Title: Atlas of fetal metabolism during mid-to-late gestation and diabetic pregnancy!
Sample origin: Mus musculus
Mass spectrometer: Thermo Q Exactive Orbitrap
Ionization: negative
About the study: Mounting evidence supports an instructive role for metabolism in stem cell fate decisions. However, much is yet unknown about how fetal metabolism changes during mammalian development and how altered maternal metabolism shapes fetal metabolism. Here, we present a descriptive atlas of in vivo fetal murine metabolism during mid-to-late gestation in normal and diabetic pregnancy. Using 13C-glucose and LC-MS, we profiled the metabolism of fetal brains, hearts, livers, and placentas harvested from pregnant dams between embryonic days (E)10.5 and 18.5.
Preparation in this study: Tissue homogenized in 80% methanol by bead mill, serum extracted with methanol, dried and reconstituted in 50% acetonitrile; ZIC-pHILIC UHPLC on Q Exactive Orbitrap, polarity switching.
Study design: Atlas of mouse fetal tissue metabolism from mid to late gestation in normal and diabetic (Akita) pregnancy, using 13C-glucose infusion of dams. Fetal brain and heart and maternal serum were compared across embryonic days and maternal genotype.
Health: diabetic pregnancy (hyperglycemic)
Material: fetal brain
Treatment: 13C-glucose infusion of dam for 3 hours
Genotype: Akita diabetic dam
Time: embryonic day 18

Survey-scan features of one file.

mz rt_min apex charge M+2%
246.929 11.71 3.6e4 - -
134.972 11.71 3.5e4 - -
290.028 11.71 2.2e4 - -
244.905 11.71 2.1e4 - -
264.908 11.71 1.9e4 - -
194.951 11.71 1.8e4 - -
312.009 11.71 1.8e4 - -
272.018 11.71 1.8e4 - -
294.903 11.71 1.6e4 - -
565.930 11.71 1.5e4 - -
408.889 11.71 1.0e4 - -
156.942 11.77 1.5e5 - -
232.924 11.77 1.2e5 - -
140.964 11.77 1.1e5 1 13
182.955 11.77 1.0e5 - -
222.914 11.77 7.2e4 - -
174.953 11.77 6.4e4 - -
180.957 11.77 6.1e4 1 -
228.931 11.77 5.9e4 - -
204.912 11.77 5.0e4 - -
206.949 11.77 3.9e4 - -
314.885 11.77 3.3e4 - -
194.939 11.77 3.0e4 - -
148.960 11.77 2.1e4 - -
268.071 11.77 2.1e4 - -
150.937 11.77 1.6e4 - -
280.904 11.77 1.6e4 - -
172.916 11.77 1.4e4 - -
206.936 11.77 1.3e4 - -
292.891 11.77 1.3e4 - -
280.872 11.77 1.3e4 - -
305.994 11.77 1.2e4 - -
392.862 11.77 1.2e4 - -
188.953 11.77 1.2e4 - -
288.894 11.77 1.1e4 - -
297.916 11.77 1.1e4 - -
219.939 11.77 1.0e4 - -
122.966 11.82 1.9e5 - -
323.145 11.82 8.3e4 - -
166.956 11.82 5.4e4 - -
298.913 11.82 4.2e4 1 -
138.940 11.82 3.8e4 - -
254.918 11.82 3.3e4 - -
345.127 11.82 2.0e4 - -
233.923 11.82 1.9e4 - -
158.975 11.82 1.7e4 - -
274.880 11.82 1.5e4 - -
485.197 11.82 1.3e4 - -
262.907 11.82 1.3e4 - -
94.982 11.82 1.2e4 - -
256.889 11.82 1.1e4 - -
272.883 11.88 1.7e5 - -
154.946 11.88 1.3e5 - -
117.927 11.88 1.3e5 - -
192.910 11.88 6.3e4 - -
273.882 11.88 4.0e4 - -
290.893 11.88 2.9e4 - -
350.860 11.88 2.3e4 - -
153.065 11.88 1.7e4 - -
182.927 11.88 1.6e4 - -
184.937 11.88 1.6e4 - -
143.914 11.88 1.4e4 - -
174.961 11.88 1.3e4 - -
332.896 11.88 1.3e4 - -
122.023 11.88 1.2e4 - -
195.905 11.94 2.0e5 1 -
94.992 11.94 9.3e4 - -
196.902 11.94 4.5e4 - -
351.009 11.94 2.7e4 - -
343.062 11.94 2.5e4 - -
182.945 11.94 2.3e4 - -
305.036 11.94 1.7e4 - -
321.014 11.94 1.6e4 - -
138.909 11.94 1.6e4 - -
237.091 11.94 1.4e4 - -
285.037 12.00 7.8e4 - -
306.166 12.00 5.8e4 - -
114.933 12.00 5.4e4 - -
145.090 12.00 4.0e4 - -
309.052 12.00 3.8e4 - -
357.026 12.00 3.4e4 - -
118.925 12.00 3.1e4 - -
281.021 12.00 2.6e4 - -
327.031 12.00 2.0e4 - -
303.012 12.00 1.8e4 - -
252.081 12.00 1.5e4 - -
104.034 12.00 1.1e4 - -
229.080 12.05 1.8e5 - -
219.065 12.05 1.7e5 - -
203.088 12.05 1.6e5 1 14
241.085 12.05 9.7e4 - -
183.027 12.05 8.1e4 - -
269.072 12.05 7.8e4 - -
118.049 12.05 7.6e4 - -
291.054 12.05 7.5e4 - -
145.091 12.05 7.1e4 - -
145.115 12.05 6.9e4 - -
243.080 12.05 6.9e4 - -
154.061 12.05 6.8e4 - -
287.038 12.05 6.5e4 - -
321.058 12.05 5.2e4 - -
397.039 12.05 4.9e4 - -
244.166 12.05 3.9e4 - -
269.060 12.05 3.5e4 - -
212.088 12.05 3.1e4 - -
281.030 12.05 3.0e4 - -
427.126 12.05 2.8e4 - -
385.015 12.05 2.6e4 - -
455.125 12.05 2.5e4 - -
199.069 12.05 2.2e4 - -
476.144 12.05 2.1e4 - -
301.065 12.05 2.1e4 - -
100.932 12.05 1.9e4 - -
437.147 12.05 1.9e4 - -
379.041 12.05 1.6e4 - -
417.153 12.05 1.6e4 - -
230.075 12.05 1.5e4 - -
433.130 12.05 1.5e4 - -
132.966 12.05 1.4e4 - -
145.060 12.05 1.3e4 - -
374.133 12.05 1.3e4 - -
257.924 12.05 1.2e4 - -
331.183 12.10 1.5e5 1 -
182.935 12.10 1.4e5 - -
251.062 12.10 1.1e5 - -
182.896 12.10 8.5e4 - -
115.919 12.10 8.0e4 - -
353.177 12.10 7.6e4 - -
347.160 12.10 7.6e4 - -
433.143 12.10 7.2e4 - -
371.175 12.10 6.7e4 - -
146.094 12.10 6.7e4 - -
356.185 12.10 5.7e4 - -
245.023 12.10 5.7e4 - -
238.127 12.10 5.6e4 - -
419.149 12.10 5.4e4 - -
291.203 12.10 5.4e4 - -
413.131 12.10 5.3e4 - -
223.087 12.10 5.2e4 - -
411.149 12.10 4.8e4 - -
293.175 12.10 4.8e4 - -
351.182 12.10 4.7e4 - -
334.141 12.10 4.5e4 - -
267.036 12.10 3.9e4 - -
243.074 12.10 3.8e4 - -
453.124 12.10 3.5e4 - -
397.167 12.10 3.0e4 - -
238.108 12.10 3.0e4 - -
265.044 12.10 3.0e4 - -
245.054 12.10 2.9e4 - -
340.183 12.10 2.7e4 - -
381.202 12.10 2.5e4 - -
307.028 12.10 2.4e4 - -
94.969 12.10 2.2e4 - -
201.032 12.10 2.0e4 - -
156.065 12.10 2.0e4 - -
201.063 12.10 1.7e4 - -
165.063 12.10 1.7e4 - -
188.092 12.10 1.7e4 - -
226.107 12.10 1.5e4 - -
116.913 12.10 1.4e4 - -
144.065 12.10 1.3e4 - -
116.906 12.10 1.3e4 - -
172.097 12.10 1.1e4 - -
94.991 12.17 9.5e4 - -
406.901 12.17 8.0e4 - -
457.019 12.17 4.7e4 - -
345.059 12.17 3.1e4 - -
170.081 12.17 1.8e4 - -
94.955 12.17 1.7e4 - -
143.081 12.17 1.5e4 - -
184.948 12.17 1.3e4 - -
185.077 12.17 1.3e4 - -
118.903 12.17 1.2e4 - -
99.924 12.17 1.1e4 - -
462.003 12.22 7.0e4 - -
510.115 12.22 5.7e4 1 -
526.094 12.22 5.5e4 - -
184.987 12.22 4.4e4 - -
510.130 12.22 4.3e4 - -
304.067 12.22 2.5e4 - -
477.965 12.22 2.1e4 - -
575.112 12.22 1.8e4 - -
137.034 12.22 1.4e4 - -
548.077 12.22 1.4e4 - -
440.020 12.27 1.5e5 1 -
319.911 12.27 1.3e5 - -
182.991 12.27 1.3e5 - -
320.005 12.27 1.1e5 - -
488.135 12.27 9.8e4 1 -
194.029 12.27 7.5e4 - -
504.113 12.27 6.1e4 - -
490.124 12.27 5.5e4 - -
302.110 12.27 5.2e4 - -
553.132 12.27 5.0e4 - -
461.987 12.27 4.2e4 - -
209.008 12.27 2.5e4 - -
301.999 12.27 2.3e4 - -
455.984 12.27 1.5e4 - -
185.117 12.27 1.3e4 - -
